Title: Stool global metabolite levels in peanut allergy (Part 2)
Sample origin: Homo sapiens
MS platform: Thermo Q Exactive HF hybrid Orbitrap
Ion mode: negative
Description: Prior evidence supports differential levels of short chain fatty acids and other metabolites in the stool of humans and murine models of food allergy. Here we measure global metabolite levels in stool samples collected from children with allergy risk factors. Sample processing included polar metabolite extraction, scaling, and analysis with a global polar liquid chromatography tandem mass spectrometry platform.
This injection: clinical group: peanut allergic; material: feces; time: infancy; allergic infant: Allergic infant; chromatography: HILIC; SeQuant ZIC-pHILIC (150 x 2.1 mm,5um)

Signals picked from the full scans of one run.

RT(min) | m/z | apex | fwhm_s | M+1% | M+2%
10.46 | 123.9015 | 7.4e4 | 9 | - | -
10.46 | 135.0445 | 6.9e4 | 14 | - | -
10.46 | 285.0840 | 6.6e4 | 15 | - | -
10.46 | 111.0077 | 6.6e4 | 12 | - | -
10.46 | 617.2037 | 5.5e4 | 12 | - | -
10.48 | 244.0672 | 2.4e5 | 13 | - | -
10.48 | 285.1092 | 2.2e5 | 16 | 12 | -
10.48 | 181.0278 | 1.5e5 | 13 | - | -
10.48 | 389.1302 | 9.1e4 | 17 | - | -
10.48 | 237.0435 | 6.6e4 | 15 | - | -
10.48 | 494.1991 | 4.9e4 | 14 | - | -
10.48 | 111.0190 | 4.6e4 | 26 | - | -
10.51 | 287.0772 | 3.5e5 | 14 | 26 | -
10.51 | 131.0342 | 7.5e4 | 11 | - | -
10.51 | 308.0018 | 6.6e4 | 8 | - | -
10.51 | 385.1157 | 5.0e4 | 11 | - | -
10.51 | 122.0239 | 4.9e4 | 17 | - | -
10.51 | 272.0624 | 4.8e4 | 19 | - | -
10.54 | 310.1143 | 3.4e5 | 17 | 17 | -
10.54 | 115.0028 | 2.5e5 | 20 | - | -
10.54 | 116.0708 | 1.9e5 | 43 | - | -
10.54 | 177.0401 | 1.5e5 | 18 | - | -
10.54 | 87.0076 | 1.2e5 | 32 | - | -
10.54 | 123.9012 | 1.2e5 | 28 | - | -
10.54 | 223.0819 | 1.1e5 | 14 | - | -
10.54 | 237.0441 | 8.1e4 | 15 | - | -
10.54 | 111.0080 | 7.1e4 | 17 | - | -
10.54 | 277.0501 | 5.0e4 | 14 | - | -
10.54 | 417.1245 | 4.4e4 | 20 | - | -
10.56 | 347.1195 | 3.1e5 | 11 | 12 | -
10.56 | 165.0770 | 1.8e5 | 5 | - | -
10.56 | 276.0723 | 1.2e5 | 14 | - | -
10.56 | 119.0342 | 1.1e5 | 16 | - | -
10.56 | 194.0455 | 1.0e5 | 17 | - | -
10.56 | 354.1091 | 8.3e4 | 8 | - | -
10.56 | 318.0958 | 7.2e4 | 14 | - | -
10.56 | 161.0086 | 6.3e4 | 25 | - | -
10.56 | 234.0439 | 5.9e4 | 15 | - | -
10.56 | 340.1512 | 5.8e4 | 19 | - | -
10.56 | 94.0288 | 5.2e4 | 7 | - | -
10.56 | 357.0674 | 5.0e4 | 15 | - | -
10.56 | 377.1300 | 4.8e4 | 7 | - | -
10.58 | 355.1051 | 3.5e5 | 11 | 11 | -
10.58 | 154.0269 | 2.6e5 | 12 | - | -
10.58 | 167.0440 | 2.2e5 | 5 | - | -
10.58 | 96.9688 | 1.8e5 | 5 | - | -
10.58 | 187.0606 | 1.7e5 | 15 | - | -
10.58 | 587.1467 | 8.6e4 | 18 | 25 | -
10.58 | 149.0451 | 8.0e4 | 11 | - | -
10.58 | 117.0184 | 6.7e4 | 15 | - | -
10.58 | 405.1249 | 5.8e4 | 22 | - | -
10.58 | 98.9659 | 5.1e4 | 9 | - | -
10.58 | 129.0549 | 4.9e4 | 32 | - | -
10.58 | 489.3696 | 4.8e4 | 37 | - | -
10.60 | 349.1436 | 1.3e5 | 15 | - | -
10.60 | 359.0830 | 7.2e4 | 12 | - | -
10.60 | 474.1460 | 4.4e4 | 8 | - | -
10.62 | 238.0353 | 2.6e5 | 16 | 10 | -
10.62 | 165.0005 | 2.2e5 | 9 | 10 | -
10.62 | 361.0985 | 1.7e5 | 11 | - | -
10.62 | 143.0343 | 9.6e4 | 32 | - | -
10.62 | 344.1826 | 7.5e4 | 15 | - | -
10.62 | 95.9791 | 7.0e4 | 35 | - | -
10.62 | 403.1093 | 5.3e4 | 21 | - | -
10.62 | 243.0580 | 5.1e4 | 14 | - | -
10.62 | 318.1127 | 5.0e4 | 15 | - | -
10.62 | 305.0992 | 4.5e4 | 22 | - | -
10.64 | 375.1143 | 3.7e5 | 14 | 11 | 26
10.64 | 262.0752 | 1.4e5 | 17 | - | -
10.64 | 338.0777 | 1.2e5 | 8 | - | -
10.64 | 131.0342 | 1.2e5 | 13 | - | -
10.64 | 369.0845 | 9.5e4 | 14 | - | -
10.64 | 123.9013 | 7.7e4 | 17 | - | -
10.64 | 383.1001 | 7.6e4 | 22 | - | -
10.64 | 91.0388 | 6.5e4 | 20 | - | -
10.64 | 263.0705 | 6.3e4 | 16 | 16 | -
10.64 | 195.0991 | 6.0e4 | 8 | - | -
10.64 | 416.1409 | 5.7e4 | 11 | - | -
10.66 | 224.0561 | 2.2e5 | 19 | - | -
10.66 | 187.0218 | 1.4e5 | 13 | - | -
10.66 | 249.0224 | 6.5e4 | 10 | - | -
10.66 | 164.5376 | 6.0e4 | 12 | - | -
10.66 | 165.5442 | 5.8e4 | 11 | - | -
10.66 | 174.0404 | 5.7e4 | 14 | - | -
10.66 | 296.0887 | 5.5e4 | 11 | - | -
10.66 | 111.0079 | 4.9e4 | 4 | - | -
10.66 | 94.0289 | 4.8e4 | 7 | - | -
10.66 | 491.1621 | 4.8e4 | 12 | - | -
10.69 | 165.0788 | 3.5e5 | 14 | - | -
10.69 | 387.1144 | 9.3e4 | 13 | - | -
10.69 | 489.1461 | 7.4e4 | 16 | - | -
10.69 | 131.0455 | 6.4e4 | 10 | - | -
10.69 | 203.1032 | 6.1e4 | 19 | - | -
10.69 | 160.0610 | 5.6e4 | 19 | - | -
10.69 | 98.0238 | 5.5e4 | 25 | - | -
10.69 | 91.0384 | 5.0e4 | 9 | - | -
10.69 | 312.0950 | 4.4e4 | 7 | - | -
10.71 | 115.0756 | 1.1e5 | 31 | - | -
10.71 | 195.0011 | 7.4e4 | 35 | - | -
10.71 | 258.0728 | 7.1e4 | 16 | - | -
10.71 | 117.0185 | 6.3e4 | 15 | - | -
10.71 | 111.0191 | 6.0e4 | 20 | - | -
10.71 | 94.9626 | 4.8e4 | 15 | - | -
10.74 | 113.9906 | 9.4e4 | 6 | - | -
10.74 | 201.0402 | 6.5e4 | 16 | - | -
10.74 | 272.0888 | 5.8e4 | 23 | - | -
10.74 | 75.0076 | 5.2e4 | 17 | - | -
10.74 | 175.0187 | 4.9e4 | 12 | - | -
10.74 | 135.0443 | 4.4e4 | 9 | - | -
10.77 | 405.1514 | 1.7e5 | 19 | 21 | -
10.77 | 345.1037 | 1.6e5 | 22 | - | -
10.77 | 144.0658 | 6.9e4 | 11 | - | -
10.80 | 250.0930 | 3.5e5 | 19 | 12 | -
10.80 | 353.1089 | 2.4e5 | 38 | - | -
10.80 | 201.1240 | 2.1e5 | 18 | 12 | -
10.80 | 205.0713 | 1.6e5 | 15 | - | -
10.80 | 147.0293 | 7.7e4 | 14 | - | -
10.80 | 353.0893 | 7.7e4 | 22 | - | -
10.80 | 206.0665 | 6.0e4 | 20 | - | -
10.80 | 238.0825 | 5.9e4 | 14 | - | -
10.80 | 178.0364 | 5.6e4 | 10 | - | -
10.80 | 215.0557 | 5.0e4 | 33 | - | -
10.80 | 399.0780 | 4.7e4 | 8 | - | -
10.82 | 232.9665 | 3.8e5 | 12 | 9 | -
10.82 | 176.0560 | 2.8e5 | 24 | - | -
10.82 | 112.9651 | 1.4e5 | 20 | - | -
10.82 | 96.9687 | 1.0e5 | 54 | - | -
10.82 | 220.0824 | 8.2e4 | 21 | - | -
10.82 | 228.0621 | 5.9e4 | 14 | - | -
10.82 | 232.1885 | 5.1e4 | 11 | - | -
10.82 | 233.8765 | 4.9e4 | 11 | - | -
10.82 | 115.0392 | 4.4e4 | 26 | - | -
10.85 | 258.0619 | 2.9e5 | 17 | 13 | -
10.85 | 189.0763 | 2.3e5 | 14 | 11 | -
10.85 | 87.0077 | 1.6e5 | 11 | - | -
10.85 | 286.1044 | 1.0e5 | 17 | - | -
10.85 | 129.0549 | 6.0e4 | 9 | - | -
10.85 | 320.1172 | 5.3e4 | 14 | - | -
10.85 | 213.0402 | 4.7e4 | 26 | - | -
10.85 | 142.0502 | 4.5e4 | 37 | - | -
10.85 | 125.0236 | 4.5e4 | 26 | - | -
10.85 | 248.1135 | 4.4e4 | 20 | - | -
10.87 | 146.0563 | 8.0e4 | 5 | - | -
10.87 | 91.0390 | 6.6e4 | 12 | - | -
10.87 | 117.0185 | 5.4e4 | 9 | - | -
10.87 | 122.0240 | 4.5e4 | 32 | - | -
10.90 | 254.0670 | 1.6e5 | 21 | - | -
10.90 | 149.0449 | 7.4e4 | 23 | - | -
10.90 | 443.1044 | 5.5e4 | 17 | - | -
10.90 | 298.1140 | 5.3e4 | 15 | - | -
10.90 | 151.0395 | 5.0e4 | 29 | - | -
10.92 | 278.0880 | 2.0e5 | 21 | - | -
10.92 | 305.0878 | 1.9e5 | 27 | - | -
10.92 | 195.0297 | 1.9e5 | 15 | - | -
10.92 | 153.0187 | 1.7e5 | 14 | - | -
10.92 | 174.0767 | 1.5e5 | 14 | - | -
10.92 | 194.0488 | 1.4e5 | 14 | - | -
10.92 | 207.0329 | 1.4e5 | 33 | - | -
10.92 | 111.0191 | 5.4e4 | 15 | - | -
10.95 | 123.0606 | 1.9e5 | 12 | - | -
10.95 | 87.0440 | 1.7e5 | 26 | - | -
10.95 | 280.1037 | 1.4e5 | 24 | - | -
10.95 | 113.0081 | 8.7e4 | 8 | - | -
10.95 | 174.0120 | 4.7e4 | 6 | - | -
10.95 | 98.0237 | 4.6e4 | 19 | - | -
10.97 | 131.0342 | 3.3e5 | 20 | - | -
10.97 | 232.9645 | 3.0e5 | 12 | - | -
10.97 | 233.0930 | 2.6e5 | 6 | 22 | -
10.97 | 262.0934 | 1.4e5 | 20 | - | -
10.97 | 87.0076 | 1.3e5 | 7 | - | -
10.97 | 101.0598 | 1.1e5 | 30 | - | -
10.97 | 224.0675 | 7.5e4 | 15 | - | -
10.97 | 124.0397 | 6.2e4 | 21 | - | -
10.97 | 103.9980 | 5.8e4 | 40 | - | -
10.97 | 89.0081 | 5.7e4 | 64 | - | -
10.97 | 176.0436 | 5.4e4 | 13 | - | -
10.97 | 219.0325 | 4.6e4 | 9 | - | -
11.00 | 423.1004 | 1.1e5 | 12 | - | -
11.00 | 117.0185 | 5.4e4 | 11 | - | -
11.00 | 347.1095 | 4.7e4 | 16 | - | -
11.02 | 171.0059 | 2.3e5 | 15 | - | -
11.02 | 439.0733 | 6.4e4 | 15 | - | -
11.02 | 302.0993 | 5.4e4 | 21 | - | -
11.02 | 129.0551 | 5.3e4 | 9 | - | -
11.02 | 227.0228 | 4.4e4 | 13 | - | -
11.05 | 164.9801 | 6.6e4 | 15 | - | -
11.05 | 190.0716 | 4.4e4 | 17 | - | -
11.08 | 261.0283 | 7.6e4 | 13 | - | -
11.08 | 91.0389 | 6.9e4 | 17 | - | -
11.08 | 379.1330 | 6.8e4 | 10 | - | -
11.08 | 177.0221 | 5.1e4 | 12 | - | -
11.10 | 313.1141 | 2.6e5 | 26 | 13 | -
11.10 | 114.0551 | 1.1e5 | 21 | - | -
11.10 | 252.0583 | 7.0e4 | 18 | - | -
11.10 | 89.0387 | 6.0e4 | 26 | - | -
11.10 | 452.1746 | 5.2e4 | 12 | - | -
11.10 | 189.1101 | 4.9e4 | 9 | - | -
11.10 | 195.1007 | 4.7e4 | 23 | - | -
11.10 | 250.0751 | 4.5e4 | 10 | - | -
11.10 | 334.1255 | 4.3e4 | 20 | - | -
11.12 | 87.0076 | 1.2e5 | 30 | - | -
11.12 | 430.1552 | 1.1e5 | 20 | 21 | -
11.12 | 101.0598 | 9.7e4 | 18 | - | -
11.12 | 410.1238 | 7.8e4 | 20 | - | -
11.12 | 442.1673 | 7.5e4 | 15 | - | -
11.12 | 264.0548 | 7.3e4 | 18 | - | -
11.12 | 187.0243 | 7.2e4 | 13 | - | -
11.12 | 256.0462 | 6.0e4 | 17 | - | -
11.12 | 226.0647 | 5.9e4 | 18 | - | -
11.12 | 202.0353 | 5.7e4 | 23 | - | -
11.12 | 371.1189 | 5.5e4 | 18 | - | -
11.12 | 262.1820 | 4.8e4 | 15 | - | -
11.12 | 297.0824 | 4.8e4 | 24 | - | -
11.12 | 126.0553 | 4.6e4 | 28 | - | -
11.12 | 98.0237 | 4.4e4 | 53 | - | -
11.15 | 365.1087 | 2.4e5 | 21 | 18 | -
11.15 | 187.0609 | 1.7e5 | 14 | - | -
11.15 | 189.0400 | 1.5e5 | 35 | - | -
11.15 | 662.1025 | 8.0e4 | 17 | - | -
11.15 | 117.0185 | 7.2e4 | 11 | - | -
11.15 | 285.0728 | 6.4e4 | 16 | - | -
11.15 | 229.0825 | 6.0e4 | 17 | - | -
11.15 | 245.0777 | 5.6e4 | 18 | - | -
11.15 | 236.0597 | 5.4e4 | 17 | - | -
11.15 | 127.0502 | 5.0e4 | 11 | - | -
11.15 | 351.1047 | 4.7e4 | 29 | - | -
11.15 | 305.0988 | 4.5e4 | 35 | - | -
11.15 | 195.0022 | 4.5e4 | 7 | - | -
11.17 | 246.0617 | 1.5e5 | 26 | - | -
11.17 | 323.0619 | 7.0e4 | 24 | - | -
11.17 | 163.0243 | 6.7e4 | 12 | - | -
11.17 | 259.0459 | 4.9e4 | 23 | - | -
11.20 | 172.0723 | 1.1e5 | 20 | - | -
11.20 | 203.0557 | 7.9e4 | 18 | - | -
11.20 | 304.1038 | 4.8e4 | 31 | - | -
11.22 | 131.0342 | 1.6e5 | 12 | - | -
11.22 | 85.0283 | 1.1e5 | 24 | - | -
11.22 | 88.0542 | 1.0e5 | 16 | - | -
11.22 | 144.0660 | 5.6e4 | 24 | - | -
11.22 | 111.0191 | 5.3e4 | 12 | - | -
11.22 | 262.0392 | 4.9e4 | 20 | - | -
11.22 | 124.0063 | 4.5e4 | 6 | - | -
11.25 | 264.0725 | 2.6e5 | 14 | - | -
11.25 | 248.0774 | 1.7e5 | 38 | - | -
11.25 | 391.1356 | 1.4e5 | 16 | - | -
11.25 | 287.0884 | 1.4e5 | 14 | - | -
11.25 | 267.0721 | 1.3e5 | 23 | - | -
11.25 | 203.0668 | 1.3e5 | 34 | - | -
11.25 | 462.1728 | 1.1e5 | 18 | 29 | -
11.25 | 88.0243 | 1.0e5 | 14 | - | -
11.25 | 304.0674 | 9.5e4 | 12 | - | -
11.25 | 92.0464 | 8.7e4 | 14 | - | -
11.25 | 114.0551 | 8.5e4 | 11 | - | -
11.25 | 95.9792 | 8.1e4 | 40 | - | -
11.25 | 173.0087 | 6.7e4 | 17 | - | -
11.25 | 153.0162 | 6.4e4 | 20 | - | -
11.25 | 250.0389 | 5.9e4 | 12 | - | -
11.25 | 227.1149 | 5.7e4 | 21 | - | -
11.25 | 115.0392 | 5.4e4 | 15 | - | -
11.25 | 92.0206 | 4.9e4 | 29 | - | -
11.25 | 171.0294 | 4.5e4 | 12 | - | -
11.25 | 131.5317 | 4.5e4 | 15 | - | -
11.28 | 143.0343 | 3.3e5 | 24 | - | -
11.28 | 119.0341 | 2.6e5 | 24 | - | -
11.28 | 147.0486 | 1.9e5 | 12 | 14 | 53
11.28 | 327.0932 | 1.3e5 | 20 | 22 | -
11.28 | 141.0162 | 1.1e5 | 44 | - | -
11.28 | 211.0818 | 1.0e5 | 18 | - | -
11.28 | 326.1091 | 9.1e4 | 14 | - | -
11.28 | 253.0562 | 8.3e4 | 12 | - | -
11.28 | 170.0451 | 8.2e4 | 11 | - | -
11.28 | 248.0232 | 7.0e4 | 15 | - | -
11.28 | 181.0713 | 6.1e4 | 32 | - | -
11.28 | 103.9981 | 5.4e4 | 24 | - | -
11.30 | 93.0335 | 2.3e5 | 147 | - | -
11.30 | 201.0373 | 7.8e4 | 16 | - | -
11.30 | 146.0766 | 6.9e4 | 14 | - | -
11.30 | 368.1194 | 5.8e4 | 20 | - | -
11.30 | 111.0078 | 5.7e4 | 16 | - | -
11.30 | 127.0506 | 5.2e4 | 14 | - | -
11.30 | 245.0278 | 4.5e4 | 14 | - | -
11.32 | 188.1021 | 3.1e5 | 12 | - | -
11.32 | 161.0813 | 1.8e5 | 11 | - | -
11.32 | 473.1676 | 1.8e5 | 16 | 32 | -
11.32 | 359.1193 | 1.7e5 | 15 | 15 | -
11.32 | 260.0774 | 1.5e5 | 19 | - | -
11.32 | 102.0551 | 9.5e4 | 20 | - | -
11.32 | 355.0882 | 9.3e4 | 32 | - | -
11.32 | 114.0551 | 8.1e4 | 39 | - | -
11.32 | 85.0285 | 7.1e4 | 17 | - | -
11.32 | 220.0279 | 6.5e4 | 11 | - | -
11.32 | 90.0266 | 5.9e4 | 64 | - | -
11.32 | 138.0190 | 5.8e4 | 23 | - | -
11.35 | 128.0345 | 3.8e5 | 16 | - | -
11.35 | 144.0660 | 2.0e5 | 15 | - | -
11.35 | 145.0500 | 1.8e5 | 20 | - | -
11.35 | 398.1315 | 1.6e5 | 16 | 18 | -
11.35 | 157.0501 | 1.3e5 | 16 | - | -
11.35 | 311.0984 | 1.1e5 | 60 | - | -
11.35 | 293.0815 | 9.6e4 | 14 | - | -
11.35 | 236.0804 | 8.1e4 | 13 | - | -
11.35 | 91.0388 | 6.7e4 | 13 | - | -
11.35 | 235.0456 | 6.4e4 | 37 | - | -
11.35 | 401.1201 | 5.9e4 | 29 | - | -
11.35 | 242.1871 | 5.5e4 | 25 | - | -
11.35 | 215.1145 | 5.2e4 | 14 | - | -
11.35 | 236.5820 | 4.6e4 | 14 | - | -
11.35 | 89.0381 | 4.5e4 | 17 | - | -
11.38 | 157.1228 | 1.6e5 | 53 | - | -
11.38 | 166.0537 | 1.5e5 | 32 | - | -
11.38 | 170.0453 | 1.5e5 | 14 | - | -
11.38 | 212.0196 | 1.2e5 | 14 | - | -
11.38 | 288.1200 | 7.2e4 | 19 | - | -
11.38 | 189.0531 | 7.0e4 | 14 | - | -
11.38 | 202.0719 | 5.4e4 | 6 | - | -
11.38 | 115.0392 | 5.0e4 | 16 | - | -
11.38 | 111.0192 | 4.8e4 | 9 | - | -
11.40 | 173.0450 | 2.9e5 | 33 | - | -
11.40 | 99.0442 | 1.3e5 | 15 | - | -
11.40 | 365.1353 | 1.3e5 | 18 | 27 | -
11.40 | 93.5235 | 1.0e5 | 11 | - | -
11.40 | 115.0756 | 1.0e5 | 22 | - | -
11.40 | 262.0935 | 9.3e4 | 19 | - | -
11.40 | 377.1201 | 9.0e4 | 13 | - | -
11.40 | 243.0507 | 4.8e4 | 6 | - | -
11.40 | 325.0775 | 4.4e4 | 35 | - | -
11.43 | 339.0932 | 3.8e5 | 26 | - | -
11.43 | 161.0824 | 1.9e5 | 9 | - | -
11.43 | 118.0501 | 1.6e5 | 14 | - | -
11.43 | 532.1881 | 1.5e5 | 14 | 30 | -
11.43 | 468.1392 | 9.2e4 | 14 | 27 | -
11.43 | 350.1093 | 8.1e4 | 11 | - | -
11.43 | 94.0287 | 6.6e4 | 14 | - | -
11.43 | 168.0296 | 6.0e4 | 15 | - | -
11.43 | 80.0107 | 5.7e4 | 24 | - | -
11.43 | 166.0503 | 4.8e4 | 16 | - | -
11.46 | 264.1089 | 2.4e5 | 15 | 11 | -
11.46 | 117.0186 | 7.1e4 | 16 | - | -
11.46 | 385.1354 | 6.1e4 | 18 | - | -
11.46 | 126.0023 | 4.6e4 | 8 | - | -
11.48 | 188.1036 | 2.1e5 | 16 | - | -
11.48 | 188.0105 | 1.8e5 | 23 | - | -
11.48 | 236.0772 | 8.0e4 | 17 | - | -
11.48 | 217.0827 | 5.9e4 | 18 | - | -
11.48 | 132.0294 | 5.4e4 | 11 | - | -
11.48 | 428.1415 | 4.9e4 | 12 | - | -
11.48 | 304.1147 | 4.7e4 | 20 | - | -
11.48 | 167.0431 | 4.5e4 | 14 | - | -
11.51 | 265.0827 | 1.1e5 | 16 | - | -
11.51 | 101.0598 | 1.0e5 | 42 | - | -
11.51 | 406.1202 | 7.7e4 | 13 | - | -
11.51 | 306.1193 | 6.8e4 | 21 | - | -
11.51 | 129.0549 | 5.2e4 | 28 | - | -
11.51 | 149.0449 | 4.9e4 | 20 | - | -
11.51 | 231.0982 | 4.5e4 | 12 | - | -
11.53 | 364.1249 | 4.8e4 | 18 | - | -
11.53 | 223.1085 | 4.7e4 | 16 | - | -
11.53 | 115.0391 | 4.4e4 | 23 | - | -
11.53 | 137.0235 | 4.4e4 | 9 | - | -
11.56 | 96.9764 | 6.7e4 | 9 | - | -
11.56 | 440.1523 | 6.5e4 | 20 | - | -
11.56 | 219.0506 | 5.7e4 | 16 | - | -
11.56 | 237.0620 | 4.4e4 | 9 | - | -
11.58 | 307.0670 | 2.1e5 | 18 | 18 | -
11.58 | 124.0396 | 2.0e5 | 6 | - | -
11.58 | 121.0286 | 1.2e5 | 23 | - | -
11.58 | 485.1507 | 4.8e4 | 16 | - | -
11.60 | 121.0285 | 1.3e5 | 39 | - | -
11.60 | 268.0860 | 1.1e5 | 17 | - | -
11.60 | 87.0077 | 9.2e4 | 17 | - | -
11.60 | 118.0502 | 7.5e4 | 7 | - | -
11.60 | 94.9960 | 7.3e4 | 9 | - | -
11.60 | 211.0245 | 6.9e4 | 20 | - | -
11.60 | 232.0462 | 6.1e4 | 16 | - | -
11.63 | 95.9791 | 1.2e5 | 22 | - | -
11.63 | 146.0753 | 1.1e5 | 19 | - | -
11.63 | 143.0344 | 1.0e5 | 23 | - | -
11.63 | 314.0990 | 7.0e4 | 14 | - | -
11.63 | 114.0554 | 6.4e4 | 14 | - | -
11.63 | 153.0293 | 6.3e4 | 12 | - | -
11.63 | 119.0341 | 5.8e4 | 20 | - | -
11.63 | 291.0487 | 5.2e4 | 9 | - | -
11.63 | 137.0238 | 5.2e4 | 14 | - | -
11.65 | 200.0560 | 2.0e5 | 15 | 15 | -
11.65 | 239.9832 | 2.0e5 | 7 | - | -
11.65 | 145.6270 | 9.4e4 | 10 | - | -
11.65 | 316.1151 | 6.6e4 | 31 | - | -
11.65 | 349.1617 | 6.5e4 | 9 | - | -
11.65 | 348.0914 | 6.0e4 | 11 | - | -
11.65 | 201.0402 | 5.0e4 | 10 | - | -
11.65 | 452.1178 | 4.9e4 | 13 | - | -
11.65 | 452.1794 | 4.6e4 | 13 | - | -
11.68 | 490.1775 | 2.1e5 | 12 | 21 | 19
11.68 | 418.1827 | 1.9e5 | 13 | 17 | -
11.68 | 488.1617 | 1.1e5 | 17 | - | -
11.68 | 326.1091 | 9.9e4 | 15 | - | -
11.68 | 259.0458 | 9.7e4 | 29 | - | -
11.68 | 76.9689 | 8.8e4 | 23 | - | -
11.68 | 229.0348 | 8.4e4 | 19 | - | -
11.68 | 384.0974 | 8.0e4 | 8 | - | -
